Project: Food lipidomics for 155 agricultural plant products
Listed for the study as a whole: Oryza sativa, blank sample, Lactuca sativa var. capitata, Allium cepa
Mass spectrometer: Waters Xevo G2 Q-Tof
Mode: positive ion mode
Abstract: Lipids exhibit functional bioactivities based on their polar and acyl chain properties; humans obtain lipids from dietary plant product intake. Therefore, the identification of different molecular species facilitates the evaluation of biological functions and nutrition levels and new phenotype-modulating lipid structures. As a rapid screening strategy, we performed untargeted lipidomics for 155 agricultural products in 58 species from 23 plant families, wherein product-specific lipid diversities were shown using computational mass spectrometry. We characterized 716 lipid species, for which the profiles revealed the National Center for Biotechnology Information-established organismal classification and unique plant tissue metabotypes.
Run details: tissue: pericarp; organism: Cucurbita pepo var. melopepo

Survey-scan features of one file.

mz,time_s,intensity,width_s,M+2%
689.493,772,6.9e2,7,-
186.044,772,5.6e2,5,-
149.023,772,2.9e2,7,-
171.151,773,4.2e2,4,-
711.478,773,4.9e2,2,-
712.502,773,9.8e2,2,66
690.514,774,6.2e2,5,-
690.487,774,4.5e2,5,-
710.475,775,9.3e2,5,-
673.482,775,3.9e2,1,-
144.981,776,5.0e2,2,-
691.516,776,3.7e2,2,-
715.517,776,2.5e2,3,-
716.522,776,2.4e2,4,-
671.455,777,3.4e2,3,-
792.540,777,3.8e2,2,-
693.449,777,2.8e2,1,-
129.101,777,2.6e2,4,-
756.548,777,5.7e2,2,-
190.957,778,1.0e3,8,-
689.478,778,4.3e2,5,-
792.570,778,4.0e2,3,-
778.536,778,3.1e2,2,-
140.002,778,2.9e2,3,-
170.129,778,6.9e2,3,-
954.610,778,2.8e2,2,-
712.482,779,6.5e2,2,-
714.509,779,4.9e2,4,-
200.059,779,4.0e2,3,-
756.533,779,5.7e2,2,-
241.202,779,3.9e2,2,-
690.519,779,4.5e2,3,-
171.149,780,3.3e2,3,-
391.276,780,2.8e2,1,-
197.003,780,4.9e2,4,-
690.495,780,3.5e2,2,-
200.027,780,3.3e2,3,-
391.285,780,2.6e2,5,-
688.466,781,5.4e2,2,-
170.134,781,9.3e2,3,-
167.014,782,3.2e2,4,-
140.003,782,2.5e2,3,-
688.492,783,7.6e2,3,-
207.163,783,2.9e2,2,-
118.088,783,2.5e2,6,-
149.932,784,1.1e3,17,-
170.129,784,8.4e2,6,-
712.471,784,7.0e2,1,-
200.063,784,4.0e2,3,-
711.487,784,3.0e2,2,-
155.981,784,3.0e2,2,-
182.986,785,5.2e2,3,-
139.045,785,3.2e2,2,-
688.503,785,6.1e2,3,-
714.493,785,2.8e2,1,-
186.045,786,3.6e2,5,-
688.477,787,5.3e2,2,-
103.959,787,2.7e2,2,-
171.150,787,3.8e2,4,-
690.499,787,2.7e2,2,-
197.036,787,2.4e2,2,-
241.201,787,2.5e2,3,-
155.975,788,6.1e2,2,-
710.442,788,3.6e2,2,-
182.982,788,6.4e2,3,-
139.046,788,4.0e2,2,-
710.458,788,3.3e2,2,-
190.960,788,7.9e2,3,-
170.126,788,7.0e2,2,-
118.085,789,3.8e2,2,-
710.482,789,4.2e2,4,-
200.061,789,2.9e2,3,-
216.034,789,2.8e2,2,-
198.162,789,2.8e2,2,-
105.954,790,2.5e2,3,-
147.932,791,1.2e3,19,-
197.001,791,9.1e2,6,-
171.146,791,4.8e2,3,-
188.959,791,1.2e3,5,-
391.287,791,3.6e2,2,-
190.957,792,1.0e3,8,-
710.473,792,3.0e2,2,-
155.976,793,4.7e2,1,-
170.131,793,4.6e2,2,-
118.086,793,3.1e2,3,-
141.957,793,2.6e2,2,-
186.042,793,2.4e2,2,-
200.056,794,3.7e2,3,-
171.142,795,6.8e2,1,-
182.986,795,6.7e2,8,-
105.954,795,3.7e2,3,-
710.450,795,3.6e2,2,-
155.974,795,5.5e2,2,-
712.502,795,2.6e2,2,-
279.095,796,3.0e2,1,-
145.986,796,2.4e2,2,-
190.955,796,1.1e3,2,-
688.487,797,2.8e2,3,-
169.085,798,4.4e2,2,-
149.930,798,1.0e3,4,-
258.116,799,3.4e2,2,-
171.149,799,2.9e2,4,-
170.132,799,6.5e2,2,-
171.144,799,3.2e2,2,-
688.506,800,2.7e2,2,-
170.129,800,5.7e2,6,-
103.956,801,6.6e2,14,-
118.087,801,2.6e2,3,-
125.991,801,2.7e2,1,-
200.059,801,2.5e2,3,-
147.932,802,1.0e3,13,-
105.955,802,3.4e2,7,-
207.160,802,3.1e2,1,-
155.973,803,3.8e2,2,-
197.006,803,3.6e2,1,-
171.153,803,2.5e2,6,-
688.472,803,5.6e2,1,-
149.932,805,9.8e2,3,-
171.147,805,4.1e2,6,-
139.044,806,5.1e2,2,-
118.084,807,4.5e2,2,-
170.130,807,6.9e2,4,-
190.956,807,8.6e2,3,-
197.001,807,8.3e2,11,-
182.987,807,5.3e2,5,-
118.086,808,2.9e2,2,-
242.877,808,2.7e2,2,-
155.980,810,2.8e2,2,-
145.984,810,2.7e2,3,-
241.202,810,2.5e2,1,-
188.954,810,7.6e2,4,-
182.983,810,4.2e2,1,-
188.964,811,3.4e2,3,-
188.958,811,9.4e2,8,-
207.168,812,5.7e2,2,-
105.953,813,2.4e2,5,-
155.973,814,5.4e2,4,-
170.121,814,3.6e2,1,-
118.087,814,2.9e2,3,-
171.150,816,3.3e2,3,-
200.060,816,2.8e2,1,-
155.978,816,2.7e2,1,-
129.102,817,2.4e2,2,-
145.987,817,4.3e2,2,-
103.961,818,3.3e2,4,-
188.959,818,9.9e2,4,-
155.977,819,5.3e2,3,-
118.086,820,4.5e2,2,-
688.483,820,4.6e2,2,-
170.130,821,4.4e2,9,-
149.931,821,9.4e2,6,-
181.030,822,4.0e2,2,-
188.960,822,8.3e2,10,-
129.103,822,2.8e2,2,-
103.956,822,4.2e2,4,-
171.148,822,3.8e2,2,-
105.954,823,3.2e2,2,-
688.501,823,3.0e2,2,-
155.969,824,3.6e2,3,-
391.286,825,2.9e2,2,-
155.979,825,3.9e2,2,-
103.959,825,3.8e2,1,-
197.002,826,9.2e2,6,-
105.958,826,2.8e2,2,-
149.022,826,2.6e2,2,-
688.490,826,3.0e2,1,-
190.960,826,8.3e2,5,-
155.975,827,6.3e2,4,-
188.955,829,8.4e2,4,-
182.985,829,5.5e2,7,-
129.098,830,3.2e2,3,-
241.197,830,3.1e2,2,-
200.060,831,2.4e2,2,-
103.957,831,4.4e2,1,-
170.128,831,4.0e2,2,-
103.954,832,4.4e2,4,-
171.144,832,5.7e2,1,-
171.150,832,4.6e2,3,-
129.106,833,2.5e2,1,-
207.162,833,2.5e2,1,-
182.986,833,7.3e2,1,-
105.956,834,3.4e2,3,-
130.049,834,2.5e2,2,-
141.958,835,4.0e2,2,-
138.075,835,2.8e2,2,-
188.958,835,1.1e3,7,-
147.935,835,4.6e2,2,-
197.008,836,7.1e2,3,-
171.149,837,4.1e2,2,-
118.088,838,2.9e2,1,-
182.990,839,3.0e2,3,-
171.139,839,6.2e2,1,-
190.959,839,9.1e2,4,-
170.129,839,8.5e2,2,-
147.932,839,8.0e2,4,-
188.961,839,6.4e2,3,-
171.153,841,3.0e2,4,-
241.204,841,2.8e2,1,-
188.959,842,8.8e2,8,-
170.135,842,5.9e2,1,-
147.930,843,9.0e2,3,-
171.147,844,7.2e2,2,-
171.151,845,2.5e2,2,-
149.933,846,9.1e2,11,-
182.987,846,5.4e2,3,-
196.999,847,8.2e2,3,-
190.960,848,8.6e2,6,-
118.084,849,3.3e2,2,-
182.987,849,4.5e2,2,-
146.981,849,1.2e3,13,-
197.004,850,6.1e2,3,-
155.976,850,3.8e2,1,-
188.956,850,8.6e2,4,-
170.127,850,6.7e2,2,-
215.028,850,5.6e2,2,-
103.955,850,5.6e2,2,-
118.084,850,2.5e2,1,-
169.086,850,2.4e2,1,-
129.107,852,6.2e2,2,-
103.959,853,3.1e2,7,-
118.089,853,2.9e2,1,-
182.985,854,4.7e2,2,-
189.962,854,2.6e2,2,-
129.103,854,2.6e2,2,-
169.087,854,2.7e2,3,-
155.974,855,2.8e2,4,-
171.151,855,3.9e2,9,-
170.128,855,4.8e2,2,-
198.160,855,2.8e2,2,-
190.960,856,7.2e2,6,-
197.005,856,6.4e2,4,-
170.135,857,3.4e2,3,-
182.986,858,3.8e2,3,-
139.049,860,2.6e2,2,-
129.104,860,2.8e2,3,-
211.138,860,3.0e2,2,-
688.488,861,4.1e2,1,-
197.002,862,9.2e2,2,-
711.471,863,2.6e2,1,-
182.982,864,4.1e2,3,-
190.961,866,8.7e2,2,-
188.958,866,8.0e2,2,-
197.000,866,9.2e2,2,-
118.086,866,2.7e2,1,-
103.956,867,4.7e2,2,-
170.125,868,5.4e2,2,-
171.146,869,2.9e2,2,-
